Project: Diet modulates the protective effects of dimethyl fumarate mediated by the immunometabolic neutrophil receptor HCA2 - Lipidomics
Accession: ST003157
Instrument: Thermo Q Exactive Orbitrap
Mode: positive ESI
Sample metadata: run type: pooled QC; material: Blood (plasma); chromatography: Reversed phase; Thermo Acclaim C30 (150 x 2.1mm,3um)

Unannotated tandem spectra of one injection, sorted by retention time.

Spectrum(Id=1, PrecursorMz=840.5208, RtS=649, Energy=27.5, Mz=[91.9508,128.1326,146.9824,167.2027,184.0740,185.0780,245.0056,363.8439,599.5059], abundance=[54,11,21,11,100,29,14,13,23])

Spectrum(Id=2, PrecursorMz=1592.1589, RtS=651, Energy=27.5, Mz=[146.9822,184.0738,198.0895,341.3061,467.2585,489.2405,577.5214,599.5032,627.5413,649.5193,719.2207,723.4952,773.5115,782.5695,832.5834,1506.0417], abundance=[44,7,6,6,2,5,18,54,7,100,2,32,35,32,29,3])

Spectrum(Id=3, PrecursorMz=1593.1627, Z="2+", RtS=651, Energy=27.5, Mz=[341.3058,577.5226,578.5248,599.5020,600.5067,627.5367,628.5391,649.5190,650.5220,723.4953,724.5008,773.5117,774.5127,782.5684,783.5727,832.5852,833.5903,1593.1635], abundance=[4,19,10,58,29,6,4,100,60,51,31,55,37,66,50,65,50,7])

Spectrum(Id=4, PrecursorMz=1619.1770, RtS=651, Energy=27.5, Mz=[146.9822,184.0739,198.0895,599.5036,600.5084,603.5379,625.5197,626.5231,649.5183,650.5213,651.5218,749.5117,750.5134,773.5130,774.5151,808.5845,832.5872,833.5845], abundance=[51,100,9,9,7,7,23,11,82,58,9,14,8,27,22,12,23,19])

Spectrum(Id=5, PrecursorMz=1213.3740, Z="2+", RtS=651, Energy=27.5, Mz=[577.5159,578.5230,599.5022,600.5076,627.5399,649.5191,650.5224,651.5275,723.4959,724.5015,773.5128,774.5137,775.5232,782.5691,783.5720,832.5861,833.5915,834.5942], abundance=[8,6,27,13,7,100,57,9,20,11,41,29,5,22,13,47,27,7])

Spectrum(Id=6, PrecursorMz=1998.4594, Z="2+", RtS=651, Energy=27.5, Mz=[341.3066,577.5222,599.5019,600.5087,649.5190,650.5220,723.4969,724.5033,773.5130,774.5139,782.5682,783.5731,832.5854,832.7350,833.5840,834.5898,2120.3767,2984.0117], abundance=[7,7,39,11,100,45,39,15,56,26,71,27,86,7,40,10,7,7])

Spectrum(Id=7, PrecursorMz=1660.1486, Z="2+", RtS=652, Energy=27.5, Mz=[329.3880,594.0765,599.5043,599.7511,649.5191,650.5262,696.9911,723.4957,773.5110,774.5162,782.5662,808.5794,832.5852,833.5914,848.5512,1262.1982,1592.1040,2729.6797], abundance=[10,11,23,10,100,29,12,38,70,17,44,14,96,24,12,14,12,15])

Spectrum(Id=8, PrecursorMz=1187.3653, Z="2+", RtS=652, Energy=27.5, Mz=[263.0052,309.3784,550.2385,577.5200,599.5046,600.5098,649.5174,650.5273,723.4945,724.5011,773.5093,782.5742,783.5749,832.5768], abundance=[13,15,17,25,95,25,94,24,100,25,46,88,34,45])

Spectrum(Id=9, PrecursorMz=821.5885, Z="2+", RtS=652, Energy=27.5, Mz=[125.0003,184.0739,185.0773], abundance=[3,100,10])

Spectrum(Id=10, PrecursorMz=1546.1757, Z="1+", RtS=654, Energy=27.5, Mz=[124.9997,184.0492,184.0739,936.8253,1302.9406,1420.3232,1527.1616], abundance=[2,2,100,3,2,3,2])

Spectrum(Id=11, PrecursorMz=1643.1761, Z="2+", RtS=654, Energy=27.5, Mz=[341.3055,489.2388,627.5374,628.5404,649.5190,650.5219,773.5118,774.5145,832.5856,833.5890], abundance=[4,3,8,3,100,48,55,30,63,37])

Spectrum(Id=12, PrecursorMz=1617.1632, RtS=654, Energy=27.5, Mz=[146.9823,184.0737,198.0901,203.1152,213.5777,260.8901,341.3042,362.0750,599.5059,627.5379,649.5189,650.5207,723.4980,772.4062,773.5062,782.5674,832.5877,1451.9227], abundance=[28,10,5,4,5,5,7,4,13,9,100,8,8,5,24,11,26,6])

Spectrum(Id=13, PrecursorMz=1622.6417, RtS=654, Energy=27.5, Mz=[125.0002,184.0739,185.0774,186.0784,811.6060], abundance=[3,100,11,2,2])

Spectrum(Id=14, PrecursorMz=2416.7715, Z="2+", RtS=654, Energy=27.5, Mz=[625.5161,626.5098,627.5441,649.5200,650.5222,723.4981,773.5153,774.5189,782.5737,808.5977,832.5876,833.5865,1267.1158,1484.6425,1488.5400,1677.1913,3114.6580,4466.9897], abundance=[12,9,11,74,34,14,48,28,16,12,100,34,9,9,10,10,11,15])

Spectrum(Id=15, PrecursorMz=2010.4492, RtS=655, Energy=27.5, Mz=[142.8572,146.9818,184.0732,198.0897,275.6252,277.0584,599.5043,625.5172,649.5189,650.5241,723.5027,766.8163,773.5153,774.5109,808.5843,832.5822,833.5919,1477.1218], abundance=[7,33,26,11,8,7,14,18,100,23,17,10,38,15,10,45,18,11])

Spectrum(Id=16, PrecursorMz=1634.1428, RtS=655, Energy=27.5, Mz=[146.9820,184.0739,185.0771,198.0898,227.6627,227.7873,383.2114,507.3701,526.3340,627.5571,649.5200,650.5209,651.5334,773.5180,774.5152,832.5861,833.5799,1624.7112], abundance=[17,100,11,9,5,5,5,7,14,6,73,29,10,14,9,20,11,7])

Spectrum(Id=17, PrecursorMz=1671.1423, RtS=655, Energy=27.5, Mz=[128.8566,137.9555,146.9818,147.6709,156.3173,173.9425,179.7619,184.0738,198.0890,236.5855,246.3240,528.3497,649.5117,650.5220,773.5149,832.5853,1027.7108], abundance=[9,9,42,10,10,9,10,47,10,12,12,15,100,31,31,31,17])

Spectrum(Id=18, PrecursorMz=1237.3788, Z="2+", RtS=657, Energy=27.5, Mz=[341.3066,489.2401,627.5367,628.5392,649.5187,650.5217,773.5114,774.5156,832.5849,833.5878], abundance=[4,3,7,2,100,24,47,13,50,14])

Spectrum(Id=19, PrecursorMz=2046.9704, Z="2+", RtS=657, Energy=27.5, Mz=[341.3080,627.5351,628.5392,649.5190,650.5217,651.5248,773.3677,773.5111,774.5159,775.5204,824.6251,832.5852,833.5887,834.5914,1642.1736,1643.1964,3606.8242], abundance=[4,8,2,100,29,3,2,65,19,3,2,85,28,2,3,2,2])

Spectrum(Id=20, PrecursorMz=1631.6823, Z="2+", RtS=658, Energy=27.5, Mz=[526.3354,625.5198,626.5272,627.5378,649.5187,650.5215,651.5285,749.5181,773.5122,774.5143,775.5114,808.5918,809.5860,810.6060,811.6085,832.5847,833.5884,834.5980], abundance=[8,11,7,6,100,40,5,7,51,25,5,11,8,22,5,61,34,6])

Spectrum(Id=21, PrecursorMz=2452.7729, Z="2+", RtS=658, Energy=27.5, Mz=[613.7988,627.5347,649.5187,649.6237,650.5227,773.5098,774.5170,824.6219,832.5858,833.5853,1019.7033,1642.1785,1643.1907], abundance=[3,4,100,6,18,68,13,4,92,21,4,7,4])

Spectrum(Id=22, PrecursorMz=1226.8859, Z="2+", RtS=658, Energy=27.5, Mz=[184.0740,341.3082,625.5188,626.5288,627.5380,649.5197,650.5210,651.5314,749.5118,773.5148,774.5146,775.5189,808.5888,809.5916,810.6027,832.5850,833.5833,2106.9131], abundance=[99,7,19,19,9,100,71,13,14,53,30,12,17,11,18,38,31,7])

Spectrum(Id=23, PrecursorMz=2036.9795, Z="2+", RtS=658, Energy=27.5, Mz=[625.5212,627.5407,649.5182,649.6205,650.5218,651.5295,749.5175,773.5126,774.5129,775.5225,808.5822,809.5919,810.6061,832.5849,833.5908,834.5947,1598.0078,2055.3933], abundance=[12,9,100,7,50,11,8,68,34,7,17,9,10,91,49,9,5,4])

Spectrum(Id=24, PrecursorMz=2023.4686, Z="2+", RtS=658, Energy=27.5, Mz=[599.5065,600.5106,627.5395,649.5187,649.6221,650.5208,651.5296,723.4964,724.5050,773.5135,774.5142,775.5135,782.5690,783.5790,832.5856,833.5867,834.6006,2430.3333], abundance=[14,7,6,100,5,43,7,16,6,63,25,6,19,6,93,37,11,6])

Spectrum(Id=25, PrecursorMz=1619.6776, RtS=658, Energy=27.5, Mz=[124.9996,146.9822,184.0738,198.0889,603.5402,625.5157,626.5244,649.5182,650.5220,749.5190,750.5204,773.5104,774.5137,808.5884,809.5928,810.6050,832.5906,833.5846], abundance=[3,13,100,4,2,7,6,15,13,3,2,6,4,4,3,6,4,2])

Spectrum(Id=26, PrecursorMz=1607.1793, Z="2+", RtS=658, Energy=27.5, Mz=[526.3330,599.4967,625.5311,633.9046,649.5172,650.5252,651.5229,773.5135,774.5126,782.5695,810.5952,832.5888,833.5962,1511.5875,1607.1667,2204.7380,2679.4133,2818.0918], abundance=[35,29,21,20,100,65,22,88,37,41,26,88,59,21,27,27,24,30])

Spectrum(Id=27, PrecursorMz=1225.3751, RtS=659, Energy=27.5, Mz=[86.0967,91.9518,123.9690,146.9822,161.9119,175.9485,193.8214,225.9261,603.5333,625.5151,649.5192,650.5182,681.5709,768.3939,773.5085,832.5811,1151.8156], abundance=[29,41,8,80,8,8,8,9,12,29,100,17,12,10,38,10,10])

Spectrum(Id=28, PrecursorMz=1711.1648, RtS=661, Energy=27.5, Mz=[146.9821,161.2535,198.0899,341.3067,440.0804,489.2422,517.9967,625.5607,627.5394,628.5383,649.5188,649.6225,650.5239,773.5112,774.5137,832.5832,833.5909,910.6671], abundance=[23,2,7,4,3,5,3,4,9,5,100,5,41,39,17,41,18,3])

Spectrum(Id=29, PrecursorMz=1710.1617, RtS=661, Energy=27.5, Mz=[146.9816,146.9914,155.0076,168.5834,184.0749,198.0902,297.6787,307.1960,341.3050,343.6253,360.6679,374.2263,649.5180,773.5129,784.5347,832.5876,1677.8574], abundance=[15,3,3,3,3,5,3,3,5,4,3,4,100,46,4,45,5])

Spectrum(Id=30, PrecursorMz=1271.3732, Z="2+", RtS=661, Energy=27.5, Mz=[198.0894,251.3505,341.3071,439.9540,457.6157,489.2403,526.3314,623.6522,627.5380,649.5190,650.5203,773.5127,774.5182,832.5862,833.5876,950.5109], abundance=[3,2,6,3,2,3,4,2,8,100,20,53,13,62,21,3])
